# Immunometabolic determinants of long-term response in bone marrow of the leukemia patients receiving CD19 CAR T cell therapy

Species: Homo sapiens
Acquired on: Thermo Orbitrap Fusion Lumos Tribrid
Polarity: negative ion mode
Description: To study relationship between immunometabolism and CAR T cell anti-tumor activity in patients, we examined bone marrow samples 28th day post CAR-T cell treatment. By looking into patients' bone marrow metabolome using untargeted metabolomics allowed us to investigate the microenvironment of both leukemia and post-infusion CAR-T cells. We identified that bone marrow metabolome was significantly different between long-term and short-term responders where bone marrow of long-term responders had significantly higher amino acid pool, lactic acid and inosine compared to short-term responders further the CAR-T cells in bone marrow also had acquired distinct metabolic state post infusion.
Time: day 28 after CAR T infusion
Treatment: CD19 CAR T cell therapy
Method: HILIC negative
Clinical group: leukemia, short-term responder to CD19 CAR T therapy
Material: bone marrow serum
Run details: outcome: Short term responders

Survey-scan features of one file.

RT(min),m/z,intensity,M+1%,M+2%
8.82,349.026,2.5e5,14,-
8.82,351.005,1.4e5,-,-
8.82,414.998,1.1e5,19,-
8.82,284.976,7.3e4,-,-
8.83,137.058,3.2e5,5,-
8.83,269.984,2.6e5,12,-
8.83,285.033,1.8e5,-,-
8.85,176.044,2.3e5,6,-
8.85,256.068,1.4e5,-,-
8.86,166.984,1.6e5,-,-
8.87,258.047,1.3e5,-,-
8.88,161.057,7.6e4,-,-
8.89,344.108,1.9e5,-,-
8.89,318.024,1.3e5,21,37
8.89,396.115,1.2e5,-,-
8.89,286.951,8.7e4,-,-
8.89,366.090,8.4e4,-,-
8.89,284.086,7.1e4,-,-
8.90,218.078,4.3e5,-,-
8.90,131.035,1.6e5,-,-
8.90,370.087,9.8e4,-,-
8.90,178.072,9.5e4,-,-
8.91,232.925,8.2e5,-,-
8.91,154.947,3.7e5,-,-
8.91,208.935,3.4e5,-,-
8.91,236.065,3.2e5,-,-
8.91,196.994,3.0e5,-,-
8.91,232.094,2.5e5,-,-
8.91,275.038,2.2e5,9,-
8.91,327.058,2.0e5,-,-
8.91,292.892,1.8e5,-,-
8.91,174.954,1.8e5,-,-
8.91,173.957,1.6e5,16,-
8.91,256.961,1.4e5,-,-
8.91,286.912,1.4e5,-,-
8.91,232.979,1.4e5,-,-
8.91,157.012,1.3e5,-,-
8.91,233.924,1.2e5,-,-
8.91,93.046,1.2e5,-,-
8.91,234.921,1.0e5,-,-
